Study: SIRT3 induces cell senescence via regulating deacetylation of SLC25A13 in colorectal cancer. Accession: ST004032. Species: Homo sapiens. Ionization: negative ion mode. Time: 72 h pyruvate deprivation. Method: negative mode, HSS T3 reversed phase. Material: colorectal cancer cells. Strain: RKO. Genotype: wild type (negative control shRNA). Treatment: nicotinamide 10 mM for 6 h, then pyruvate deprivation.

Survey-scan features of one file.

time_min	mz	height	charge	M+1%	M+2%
8.14	147.0433	7.5e5	-	-	-
8.14	401.1660	5.8e5	-	-	-
8.14	354.9982	5.8e5	-	-	-
8.14	103.0018	5.4e5	-	-	-
8.14	202.0705	5.3e5	-	-	-
8.14	112.0021	4.5e5	-	-	-
8.14	244.1289	4.2e5	-	-	-
8.14	139.0131	3.5e5	-	-	-
8.14	118.0127	3.2e5	-	-	-
8.14	242.0406	3.0e5	-	-	-
8.14	185.0551	2.5e5	-	-	-
8.14	157.0237	2.4e5	-	-	-
8.14	258.0609	2.4e5	-	-	-
8.14	358.1969	2.4e5	-	-	-
8.15	686.1387	2.0e6	1	28	-
8.15	226.0707	1.7e6	-	-	-
8.15	344.1448	1.6e6	-	-	-
8.15	402.0959	1.4e6	-	-	-
8.15	249.0616	1.3e6	-	-	-
8.15	230.0657	1.2e6	-	-	-
8.15	372.1396	1.1e6	-	-	-
8.15	326.1232	9.1e5	-	-	-
8.15	569.1303	8.1e5	-	-	-
8.15	342.1655	6.9e5	-	-	-
8.15	190.0163	6.6e5	-	-	-
8.15	417.1068	6.2e5	-	-	-
8.15	561.1483	5.5e5	-	-	-
8.15	479.0894	5.3e5	-	-	-
8.15	312.0011	5.1e5	-	-	-
8.15	434.1223	5.1e5	-	-	-
8.15	258.1448	5.0e5	-	-	-
8.15	206.0808	4.8e5	-	-	-
8.15	356.1813	4.5e5	-	-	-
8.15	112.0385	2.9e5	-	-	-
8.15	331.1498	2.9e5	-	-	-
8.15	248.9205	2.8e5	-	-	-
8.15	134.8629	2.1e5	-	-	-
8.17	582.1884	2.0e6	-	-	-
8.17	314.1345	1.5e6	-	-	-
8.17	384.0856	1.2e6	-	-	-
8.17	187.1071	1.2e6	-	-	-
8.17	192.0320	8.1e5	-	-	-
8.17	342.1291	7.9e5	-	-	-
8.17	236.0915	7.4e5	-	-	-
8.17	359.1557	5.5e5	-	-	-
8.17	231.1335	5.2e5	-	-	-
8.17	548.1260	4.2e5	-	-	-
8.17	505.1062	3.7e5	-	-	-
8.17	308.1084	3.2e5	-	-	-
8.17	583.3581	2.9e5	-	-	-
8.17	409.0044	2.4e5	-	-	-
8.17	558.1109	2.4e5	-	-	-
8.17	171.0394	1.8e5	-	-	-
8.17	153.0539	1.8e5	-	-	-
8.17	109.0025	1.7e5	-	-	-
8.19	129.0174	1.8e6	-	-	-
8.19	224.0549	1.3e6	-	-	-
8.19	130.0854	7.6e5	-	-	-
8.19	259.0384	5.5e5	-	-	-
8.19	409.1265	5.0e5	-	-	-
8.19	544.2236	4.8e5	-	-	-
8.19	228.0500	3.1e5	-	-	-
8.19	85.0276	3.0e5	-	-	-
8.19	80.9150	2.8e5	-	-	-
8.19	332.0907	2.7e5	-	-	-
8.20	317.0188	2.0e6	-	-	-
8.20	227.0674	1.9e6	-	-	-
8.20	271.0135	1.8e6	-	-	-
8.20	219.0994	1.8e6	-	-	-
8.20	216.0864	1.4e6	-	-	-
8.20	342.0860	1.4e6	-	-	-
8.20	225.0867	1.2e6	-	-	-
8.20	313.0246	9.9e5	-	-	-
8.20	308.0975	9.3e5	-	-	-
8.20	306.9902	6.9e5	-	-	-
8.20	271.0924	6.8e5	-	-	-
8.20	486.1826	6.6e5	-	-	-
8.20	359.0297	6.0e5	-	-	-
8.20	373.1711	5.9e5	-	-	-
8.20	172.0961	5.8e5	-	-	-
8.20	302.0633	4.6e5	-	-	-
8.20	317.0977	4.6e5	-	-	-
8.20	274.0219	4.5e5	-	-	-
8.20	276.0607	4.1e5	-	-	-
8.20	161.0801	4.0e5	-	-	-
8.20	533.1533	3.7e5	-	-	-
8.20	320.0264	3.7e5	-	-	-
8.20	272.0219	3.2e5	-	-	-
8.20	404.1118	3.0e5	-	-	-
8.20	441.1971	2.3e5	-	-	-
8.20	334.0088	2.0e5	-	-	-
8.20	250.0917	1.8e5	-	-	-
8.22	346.1605	1.3e6	-	-	-
8.22	113.0337	1.0e6	-	-	-
8.22	356.1449	7.0e5	-	-	-
8.22	330.1655	6.2e5	-	-	-
8.22	186.0754	5.9e5	-	-	-
8.22	456.1739	5.7e5	-	-	-
8.22	328.1500	5.5e5	-	-	-
8.22	144.0283	5.4e5	-	-	-
8.22	227.1386	4.6e5	-	-	-
8.22	180.0398	4.5e5	-	-	-
8.22	386.1012	4.3e5	-	-	-
8.22	518.1160	4.3e5	-	-	-
8.22	110.0229	4.2e5	-	-	-
8.22	297.0839	3.9e5	-	-	-
8.22	342.9666	2.1e5	-	-	-
8.23	114.0178	1.0e6	-	-	-
8.23	102.0178	9.7e5	-	-	-
8.23	96.0072	9.3e5	-	-	-
8.23	86.0229	7.1e5	-	-	-
8.23	152.0447	5.3e5	-	-	-
8.23	129.0287	4.7e5	-	-	-
8.23	154.0492	2.7e5	-	-	-
8.23	156.0397	2.5e5	-	-	-
8.23	145.0236	2.4e5	-	-	-
8.23	135.0181	2.3e5	-	-	-
8.25	503.1434	2.1e6	1	16	-
8.25	99.0181	7.5e5	-	-	-
8.25	229.1544	6.4e5	-	-	-
8.25	298.1394	3.9e5	-	-	-
8.25	343.0960	3.5e5	-	-	-
8.25	278.1135	3.0e5	-	-	-
8.25	143.0444	3.0e5	-	-	-
8.25	115.0130	2.8e5	-	-	-
8.25	355.1972	2.3e5	-	-	-
8.25	159.0394	2.2e5	-	-	-
8.25	210.0505	1.9e5	-	-	-
8.25	260.0766	1.7e5	-	-	-
8.27	284.1603	1.5e6	-	-	-
8.27	241.0817	1.5e6	-	-	-
8.27	98.0229	1.2e6	-	-	-
8.27	261.0539	1.1e6	-	-	-
8.27	360.0857	9.3e5	-	-	-
8.27	575.1641	8.9e5	-	-	-
8.27	237.0173	8.2e5	-	-	-
8.27	273.1082	5.0e5	-	-	-
8.27	176.0171	4.7e5	-	-	-
8.27	218.0209	4.3e5	-	-	-
8.27	418.1274	4.1e5	-	-	-
8.27	399.1868	3.1e5	-	-	-
8.27	140.0335	2.9e5	-	-	-
8.27	413.2023	2.8e5	-	-	-
8.27	97.0025	2.7e5	-	-	-
8.27	284.1240	2.7e5	-	-	-
8.27	168.0397	2.1e5	-	-	-
8.27	198.0505	1.9e5	-	-	-
8.27	433.1363	1.9e5	-	-	-
8.27	260.1028	1.5e5	-	-	-
8.28	394.0545	1.6e6	-	-	-
8.28	214.0707	1.5e6	-	-	-
8.28	261.0869	1.4e6	-	-	-
8.28	335.1236	1.3e6	-	-	-
8.28	87.0433	1.1e6	-	-	-
8.28	394.0088	9.2e5	-	-	-
8.28	390.0147	9.1e5	-	-	-
8.28	420.1067	8.2e5	-	-	-
8.28	348.0037	7.8e5	-	-	-
8.28	168.0648	7.1e5	-	-	-
8.28	415.0895	6.9e5	-	-	-
8.28	249.0869	6.1e5	-	-	-
8.28	116.0487	6.0e5	-	-	-
8.28	552.0926	5.8e5	-	-	-
8.28	235.0710	5.8e5	-	-	-
8.28	322.1243	5.6e5	-	-	-
8.28	349.0118	5.3e5	-	-	-
8.28	351.0119	5.3e5	-	-	-
8.28	219.0761	5.1e5	-	-	-
8.28	547.1694	4.6e5	-	-	-
8.28	1018.3963	4.4e5	-	-	-
8.28	408.1399	4.4e5	-	-	-
8.28	288.0715	4.4e5	-	-	-
8.28	324.1916	3.7e5	-	-	-
8.28	165.0307	3.4e5	-	-	-
8.28	350.1344	2.9e5	-	-	-
8.28	394.1243	2.6e5	-	-	-
8.28	114.0541	2.3e5	-	-	-
8.28	353.0074	2.2e5	-	-	-
8.28	365.1338	1.9e5	-	-	-
8.28	380.1448	1.8e5	-	-	-
8.30	331.0594	9.4e5	-	-	-
8.30	179.0367	8.9e5	-	-	-
8.30	281.1104	8.8e5	-	-	-
8.30	337.1030	8.1e5	-	-	-
8.30	219.0860	7.2e5	-	-	-
8.30	333.0750	6.9e5	-	-	-
8.30	78.9572	6.1e5	-	-	-
8.30	241.1181	5.4e5	-	-	-
8.30	503.2341	5.1e5	-	-	-
8.30	476.1689	4.7e5	-	-	-
8.30	517.1589	4.6e5	-	-	-
8.30	358.1970	3.6e5	-	-	-
8.30	381.2128	3.3e5	-	-	-
8.30	392.1187	3.3e5	-	-	-
8.30	201.0754	2.7e5	-	-	-
8.30	293.1497	2.6e5	-	-	-
8.30	337.1391	2.4e5	-	-	-
8.30	358.0457	2.3e5	-	-	-
8.30	172.0598	2.3e5	-	-	-
8.30	309.1106	2.1e5	-	-	-
8.32	297.0650	1.2e6	-	-	-
8.32	336.1189	5.4e5	-	-	-
8.32	305.0800	4.6e5	-	-	-
8.32	587.2660	4.5e5	-	-	-
8.32	223.0710	3.2e5	-	-	-
8.33	333.0902	1.3e6	-	-	-
8.33	227.1024	7.3e5	-	-	-
8.33	318.1446	6.4e5	-	-	-
8.33	402.0960	5.0e5	-	-	-
8.33	243.1702	4.5e5	-	-	-
8.33	543.1747	2.2e5	-	-	-
8.33	180.0320	1.6e5	-	-	-
8.35	293.1132	1.7e6	1	17	-
8.35	273.0329	1.5e6	-	-	-
8.35	318.1083	1.2e6	-	-	-
8.35	170.0442	8.2e5	-	-	-
8.35	344.1813	7.9e5	-	-	-
8.35	101.0589	5.1e5	-	-	-
8.35	187.0599	3.6e5	-	-	-
8.35	182.0442	3.1e5	-	-	-
8.35	287.1060	3.0e5	-	-	-
8.35	167.0306	2.6e5	-	-	-
8.35	248.9206	2.6e5	-	-	-
8.35	126.0542	2.5e5	-	-	-
8.35	232.0273	2.3e5	-	-	-
8.35	307.1288	2.3e5	-	-	-
8.35	83.0484	2.0e5	-	-	-
8.35	108.0436	1.6e5	-	-	-
8.37	342.1656	1.2e6	1	15	-
8.37	307.0924	4.5e5	-	-	-
8.37	369.0511	4.1e5	-	-	-
8.37	406.1611	3.9e5	-	-	-
8.37	166.0492	2.9e5	-	-	-
8.37	383.2285	2.8e5	-	-	-
8.37	786.1524	1.9e5	-	-	-
8.37	376.1512	1.8e5	-	-	-
8.37	123.9446	1.7e5	-	-	-
8.38	319.0957	6.3e5	-	-	-
8.38	462.1535	3.8e5	-	-	-
8.38	153.0288	3.8e5	-	-	-
8.38	208.0599	2.5e5	-	-	-
8.38	88.0102	1.7e5	-	-	-
8.38	239.0764	1.6e5	-	-	-
8.40	501.1642	4.4e5	-	-	-
8.40	533.1362	3.3e5	-	-	-
8.40	127.0382	1.8e5	-	-	-
8.42	784.1469	2.0e6	1	34	-
8.42	222.0758	1.4e6	-	-	-
8.42	313.0981	1.0e6	-	-	-
8.42	117.0538	9.7e5	-	-	-
8.42	260.0951	5.7e5	-	-	-
8.42	315.0952	3.6e5	-	-	-
8.42	338.8758	3.4e5	-	-	-
8.42	336.8791	2.9e5	-	-	-
8.42	135.0433	2.5e5	-	-	-
8.42	372.2124	2.3e5	-	-	-
8.42	163.0383	2.2e5	-	-	-
8.42	199.0709	1.6e5	-	-	-
8.43	455.0957	2.1e6	1	18	-
8.43	255.0875	1.9e6	-	-	-
8.43	438.1245	1.4e6	1	20	-
8.43	271.1653	1.0e6	-	-	-
8.43	517.1767	7.8e5	-	-	-
8.43	411.1061	7.8e5	-	-	-
8.43	303.0643	5.2e5	-	-	-
8.43	414.1170	4.3e5	-	-	-
8.43	202.0164	4.2e5	-	-	-
8.43	192.0320	3.7e5	-	-	-
8.43	368.0194	3.6e5	-	-	-
8.43	305.1163	2.7e5	-	-	-
8.43	404.1480	2.7e5	-	-	-
8.43	413.1027	2.3e5	-	-	-
8.43	443.1243	1.8e5	-	-	-
8.43	837.0579	1.6e5	-	-	-
8.45	519.1205	9.5e5	-	-	-
8.45	132.8660	4.9e5	-	-	-
8.45	306.0372	4.9e5	-	-	-
8.45	370.1604	4.8e5	-	-	-
8.45	162.8373	4.6e5	-	-	-
8.45	160.8402	4.6e5	-	-	-
8.45	99.0433	3.1e5	-	-	-
8.45	314.8816	2.2e5	-	-	-
8.45	194.0555	2.1e5	-	-	-
8.45	205.0714	1.9e5	-	-	-
8.45	257.8180	1.8e5	-	-	-
8.45	141.8662	1.6e5	-	-	-
8.47	252.0866	1.0e6	-	-	-
8.47	116.0698	5.3e5	-	-	-
8.47	224.0549	2.9e5	-	-	-
8.47	414.2118	2.7e5	-	-	-
8.47	576.2322	2.5e5	-	-	-
8.47	162.0291	1.9e5	-	-	-
8.47	198.0758	1.8e5	-	-	-
8.47	309.1113	1.8e5	-	-	-
8.47	276.0536	1.8e5	-	-	-
8.47	479.1766	1.7e5	-	-	-
8.48	447.1901	1.1e6	-	-	-
8.48	214.0706	1.1e6	-	-	-
8.48	402.0960	6.2e5	-	-	-
8.48	437.0849	6.0e5	-	-	-
8.48	316.1500	4.0e5	-	-	-
8.50	258.0406	1.3e6	-	-	-
8.50	287.1237	1.0e6	-	-	-
8.50	352.8913	9.7e5	-	-	-
8.50	350.8944	9.4e5	-	-	-
8.50	148.0419	8.5e5	-	-	-
8.50	275.0309	7.0e5	-	-	-
8.50	253.0488	6.9e5	-	-	-
8.50	123.0181	5.4e5	-	-	-
8.50	334.9756	4.9e5	-	-	-
8.50	477.1642	4.8e5	-	-	-
8.50	380.9807	3.4e5	-	-	-
8.50	158.0441	2.2e5	-	-	-
8.50	125.0225	2.1e5	-	-	-
8.50	339.1007	2.1e5	-	-	-
8.50	426.1885	1.9e5	-	-	-
8.50	483.7954	1.7e5	-	-	-
8.52	101.0225	2.0e6	1	5	-
8.52	206.0478	1.0e6	-	-	-
8.52	838.4281	8.7e5	1	32	-
8.52	277.1545	6.2e5	-	-	-
8.52	479.1948	5.3e5	-	-	-
8.52	250.1072	4.6e5	-	-	-
8.52	182.0555	3.0e5	-	-	-
8.52	311.0874	2.7e5	-	-	-
8.52	151.0495	2.5e5	-	-	-
8.52	231.0861	2.3e5	-	-	-
8.53	188.0734	2.5e5	-	-	-
8.55	275.8528	9.5e5	-	-	-
8.55	285.8818	7.9e5	-	-	-
8.55	277.8498	5.5e5	-	-	-
8.55	416.1481	4.5e5	-	-	-
8.55	200.9881	4.0e5	-	-	-
8.55	374.1012	3.9e5	-	-	-
8.55	287.8785	2.7e5	-	-	-
8.55	196.9933	1.9e5	-	-	-
8.57	220.0635	1.7e6	1	16	-
8.57	202.1083	4.3e5	-	-	-
8.57	259.1288	3.7e5	-	-	-
8.57	233.1017	3.6e5	-	-	-
8.57	170.0805	2.5e5	-	-	-
8.57	373.1138	1.9e5	-	-	-
8.57	241.0717	1.5e5	-	-	-
8.58	188.0912	2.0e6	-	-	-
8.58	176.0370	1.4e6	-	-	-
8.58	300.9023	9.7e5	-	-	-
8.58	212.0914	9.4e5	-	-	-
8.58	302.8992	6.3e5	-	-	-
8.58	358.1970	3.8e5	-	-	-
8.58	330.1658	3.2e5	-	-	-
8.58	352.8525	2.6e5	-	-	-
8.58	98.0593	1.7e5	-	-	-
8.60	333.0902	2.1e6	1	15	-
8.60	449.2025	4.2e5	-	-	-
8.60	138.0290	3.7e5	-	-	-
8.60	127.0494	3.7e5	-	-	-
8.60	537.1818	3.5e5	-	-	-
8.60	119.0232	3.5e5	-	-	-
8.60	396.0856	2.3e5	-	-	-
8.60	215.1023	2.3e5	-	-	-
8.60	355.0720	2.0e5	-	-	-
8.62	311.1389	3.0e5	-	-	-
8.62	290.0329	2.6e5	-	-	-
8.63	436.1706	2.9e5	-	-	-
8.63	321.0902	2.5e5	-	-	-
8.63	243.0319	2.4e5	-	-	-
8.63	215.0483	1.9e5	-	-	-
8.63	209.9885	1.5e5	-	-	-
8.65	274.1108	1.7e6	1	13	-
8.65	515.1797	1.1e6	1	27	-
8.65	759.1765	1.0e6	1	36	-
8.65	244.0636	6.2e5	-	-	-
8.65	273.0904	4.5e5	-	-	-
8.65	233.9293	4.1e5	-	-	-
8.65	232.9299	3.2e5	-	-	-
8.65	122.8923	3.1e5	-	-	-
8.65	225.0063	2.9e5	-	-	-
8.65	356.1813	2.4e5	-	-	-
8.65	358.1607	1.9e5	-	-	-
8.65	242.8862	1.8e5	-	-	-
8.65	545.1903	1.5e5	-	-	-
8.67	500.1691	4.5e5	-	-	-
8.67	87.9234	1.7e5	-	-	-
8.67	339.1006	1.5e5	-	-	-
8.67	180.8979	1.5e5	-	-	-
8.68	224.0551	6.4e5	-	-	-
8.68	179.0546	3.7e5	-	-	-
8.70	260.1128	4.2e5	-	-	-
8.70	189.0389	3.8e5	-	-	-
8.70	203.0911	2.2e5	-	-	-
8.70	176.0448	2.0e5	-	-	-
8.70	149.0338	1.6e5	-	-	-
8.72	241.1181	1.7e6	1	10	-
8.72	205.8382	8.0e5	-	-	-
8.72	207.8352	7.5e5	-	-	-
8.72	225.8959	7.3e5	-	-	-
8.72	215.8670	7.1e5	-	-	-
8.72	347.0905	6.7e5	-	-	-
8.72	214.8785	5.4e5	-	-	-
8.72	171.0104	4.6e5	-	-	-
